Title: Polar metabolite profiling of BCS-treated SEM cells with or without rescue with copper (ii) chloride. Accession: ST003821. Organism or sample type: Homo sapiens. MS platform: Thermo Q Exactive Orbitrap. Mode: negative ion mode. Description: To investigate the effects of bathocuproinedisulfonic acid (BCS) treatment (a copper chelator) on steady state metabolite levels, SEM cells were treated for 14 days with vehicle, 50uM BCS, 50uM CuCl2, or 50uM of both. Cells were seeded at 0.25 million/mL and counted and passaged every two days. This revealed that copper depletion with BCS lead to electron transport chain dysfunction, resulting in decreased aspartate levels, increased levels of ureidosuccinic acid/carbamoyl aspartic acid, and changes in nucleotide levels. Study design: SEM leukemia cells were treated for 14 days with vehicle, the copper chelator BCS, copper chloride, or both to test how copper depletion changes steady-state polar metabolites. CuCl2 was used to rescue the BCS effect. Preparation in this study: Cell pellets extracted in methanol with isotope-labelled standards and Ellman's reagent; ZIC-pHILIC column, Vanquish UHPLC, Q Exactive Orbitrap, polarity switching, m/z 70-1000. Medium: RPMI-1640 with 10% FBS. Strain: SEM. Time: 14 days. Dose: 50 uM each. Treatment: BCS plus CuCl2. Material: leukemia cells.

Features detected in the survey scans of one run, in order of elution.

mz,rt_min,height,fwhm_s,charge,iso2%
321.967,12.84,1.1e5,22,-,-
253.985,12.88,1.6e5,19,-,-
116.983,12.89,1.6e6,21,1,-
363.057,12.89,9.7e4,44,1,-
252.981,12.94,1.7e6,18,-,-
250.966,12.94,2.1e5,14,-,-
236.020,12.94,1.2e5,11,1,-
189.004,12.99,7.8e5,12,1,-
233.030,12.99,3.9e5,14,1,-
197.009,12.99,3.2e5,17,-,-
145.014,13.02,2.0e5,20,-,-
381.032,13.04,7.4e5,13,1,4
353.037,13.06,2.9e5,12,1,-
375.058,13.07,3.2e5,24,1,-
345.047,13.07,1.8e5,17,1,-
240.871,13.09,3.2e5,24,-,-
309.047,13.09,2.1e5,14,1,-
239.872,13.09,1.3e5,24,-,-
521.983,13.09,1.9e6,15,1,4
237.871,13.09,2.2e5,25,-,-
238.870,13.09,2.2e5,26,-,-
242.873,13.09,1.5e5,20,-,-
236.871,13.09,1.4e5,24,-,-
442.018,13.09,1.2e5,17,-,-
271.010,13.11,3.4e5,12,1,-
543.952,13.12,1.2e6,16,1,14
271.473,13.12,5.0e5,13,2,-
565.936,13.14,1.8e5,18,1,21
162.894,13.14,9.7e4,32,-,-
579.029,13.16,5.7e5,11,1,-
273.025,13.17,4.1e5,15,1,-
198.005,13.17,2.0e5,78,-,-
331.031,13.17,1.2e5,29,-,-
149.025,13.17,1.1e5,26,-,-
273.008,13.19,1.8e5,12,-,-
231.015,13.20,8.4e5,11,1,-
159.030,13.20,6.8e5,14,1,-
261.025,13.20,4.3e5,12,1,-
234.872,13.20,2.1e5,26,-,-
243.015,13.20,1.5e5,23,-,-
313.998,13.27,5.0e5,11,1,-
245.030,13.27,2.6e5,13,-,-
187.966,13.27,2.4e5,12,-,-
189.041,13.27,2.2e5,17,-,-
227.020,13.27,1.8e5,14,-,-
143.976,13.27,1.3e5,9,-,-
347.026,13.27,9.9e4,14,-,-
303.015,13.27,9.8e4,9,-,-
151.004,13.30,1.6e5,14,-,-
255.015,13.32,5.0e5,12,1,-
203.020,13.32,1.3e5,12,-,-
287.041,13.34,9.5e4,30,-,-
211.025,13.35,1.3e5,12,-,-
215.997,13.37,2.7e5,14,-,-
257.030,13.37,2.0e5,14,-,-
215.020,13.37,1.3e5,17,-,-
213.004,13.48,2.6e5,14,-,-
276.932,13.50,1.7e5,298,-,-
313.931,13.55,9.7e4,39,1,-
228.932,13.58,1.1e5,37,-,-
140.983,13.60,5.5e5,14,-,-
232.925,13.63,4.2e5,41,-,-
225.004,13.63,1.1e5,13,-,-
193.014,13.66,2.1e5,11,-,-
173.958,13.73,2.5e5,46,-,-
320.896,13.73,1.2e5,75,-,-
235.954,13.73,9.3e4,14,-,-
166.054,13.78,6.7e5,43,-,-
76.970,13.83,4.7e5,226,-,-
110.025,13.86,4.5e5,6,-,-
294.994,13.86,1.3e5,11,-,-
271.010,13.86,1.0e5,17,-,-
137.024,13.88,1.4e5,251,-,-
501.017,13.88,1.4e5,9,-,-
380.000,13.88,1.1e5,13,-,-
685.100,13.90,3.2e5,9,1,-
159.528,13.91,7.1e5,11,2,-
216.051,13.91,7.0e5,11,1,-
110.025,13.91,6.6e5,8,-,-
663.116,13.91,5.9e5,8,1,8
502.013,13.91,4.9e5,9,1,9
172.062,13.91,2.6e5,9,-,-
192.023,13.91,2.4e5,15,1,-
641.135,13.91,2.2e5,6,1,-
358.019,13.91,2.1e5,12,1,-
146.046,13.91,2.0e5,14,-,-
364.014,13.91,1.2e5,14,1,-
227.020,13.91,1.0e5,11,-,-
201.113,13.91,9.6e4,379,-,-
284.041,13.93,3.4e5,9,1,-
419.988,13.93,1.9e5,8,1,-
342.045,13.93,1.9e6,13,1,-
424.036,13.93,5.3e5,10,1,-
364.027,13.93,4.7e5,13,-,-
196.062,13.93,2.1e5,12,-,-
423.040,13.93,1.4e5,9,-,-
707.083,13.93,1.3e5,11,-,-
303.037,13.93,1.3e5,13,-,-
243.015,13.93,9.9e4,16,-,-
157.014,13.96,2.7e5,9,-,-
135.971,13.96,1.5e5,174,-,-
327.036,13.96,1.1e5,12,-,-
386.009,13.98,1.5e5,14,-,-
145.098,13.98,1.0e5,23,-,-
153.113,14.03,2.7e5,20,-,-
259.010,14.05,1.8e5,14,-,-
121.030,14.14,8.8e5,36,-,-
166.054,14.14,6.6e5,9,-,-
258.921,14.14,3.0e5,324,-,-
298.914,14.19,1.8e5,34,-,-
320.896,14.19,1.2e5,25,-,-
228.932,14.19,1.1e5,26,-,-
272.883,14.31,9.0e5,69,-,-
195.906,14.31,4.4e5,76,-,-
350.861,14.31,1.9e5,41,1,-
183.012,14.31,1.0e5,349,-,-
166.054,14.34,6.2e5,26,-,-
273.883,14.37,1.8e5,60,-,-
192.912,14.39,1.5e5,61,-,-
116.929,14.42,1.4e6,68,-,-
155.000,14.42,1.3e5,269,-,-
221.155,14.44,1.0e5,344,-,-
154.062,14.47,2.0e5,52,-,-
117.929,14.47,1.8e5,55,-,-
195.086,14.49,6.7e5,24,1,-
178.060,14.49,2.9e5,24,-,-
156.078,14.49,1.4e5,21,-,-
196.903,14.49,1.2e5,75,-,-
131.083,14.52,1.3e6,21,-,-
369.199,14.52,3.2e5,15,-,-
235.079,14.52,2.0e5,26,-,-
169.098,14.52,1.0e5,347,-,-
301.051,14.52,9.9e4,26,-,-
183.113,14.54,1.9e6,21,-,-
163.074,14.54,3.4e5,52,-,-
138.094,14.54,3.4e5,20,-,-
379.207,14.54,2.0e5,15,1,-
205.095,14.59,2.1e5,24,-,-
293.176,14.62,1.1e6,389,1,-
233.972,14.62,1.4e5,20,-,-
209.009,14.82,1.1e5,23,-,-
166.054,14.97,6.5e5,29,-,-
381.970,15.10,2.5e5,26,1,-
128.035,15.13,5.6e5,11,-,-
313.931,15.15,1.4e5,45,-,-
121.030,15.18,9.4e5,38,-,-
381.988,15.23,1.1e5,13,-,-
128.035,15.30,6.2e5,47,-,-
237.125,15.33,2.1e5,353,-,-
235.954,15.33,1.3e5,5,-,-
140.966,15.36,9.4e4,227,-,-
166.054,15.43,6.6e5,18,-,-
378.988,15.48,3.4e5,16,1,-
154.948,15.48,1.1e6,253,-,-
213.982,15.48,3.5e5,21,-,-
366.970,15.48,1.0e5,26,1,-
322.981,15.48,1.0e5,26,1,-
155.947,15.51,1.2e5,244,-,-
173.958,15.59,3.2e5,253,-,-
166.054,15.71,6.6e5,21,-,-
76.970,15.71,4.1e5,92,-,-
444.948,15.76,5.0e5,17,1,13
245.954,15.79,1.5e5,20,-,-
156.944,15.79,1.1e5,253,-,-
232.925,15.87,6.3e5,222,-,-
147.030,15.87,3.5e5,8,-,-
351.003,15.91,1.7e5,17,1,35
336.899,15.97,1.8e5,122,-,-
292.892,16.02,2.2e5,110,-,-
121.030,16.10,8.9e5,120,-,-
214.984,16.15,1.4e5,12,-,-
467.142,16.17,1.7e5,88,-,-
143.108,16.20,9.8e5,225,-,-
194.940,16.20,1.3e5,167,-,-
231.975,16.25,4.5e5,16,-,-
200.986,16.27,1.0e5,92,-,-
283.962,16.27,9.7e4,37,2,-
174.955,16.35,2.2e5,250,-,-
170.997,16.35,1.7e5,146,-,-
166.055,16.38,6.4e5,28,-,-
407.903,16.38,1.8e5,87,-,-
261.966,16.45,7.2e5,20,1,4
406.903,16.50,8.5e5,95,-,-
310.902,16.53,2.0e5,96,-,-
236.106,16.53,1.5e5,372,1,-
408.900,16.55,1.1e5,86,1,-
484.880,16.57,2.1e5,72,-,-
128.035,16.63,6.2e5,38,-,-
233.924,16.71,1.1e5,151,-,-
208.935,16.73,1.2e5,126,-,-
235.954,16.91,1.2e5,12,-,-
313.931,16.96,1.4e5,55,1,-
128.035,16.99,5.4e5,6,-,-
392.864,17.04,1.5e5,167,1,-
166.054,17.12,6.2e5,34,-,-
128.035,17.12,5.4e5,14,-,-
328.925,17.27,5.4e5,177,-,-
76.970,17.27,4.0e5,9,-,-
128.035,17.30,5.4e5,5,-,-
121.029,17.35,7.7e5,6,-,-
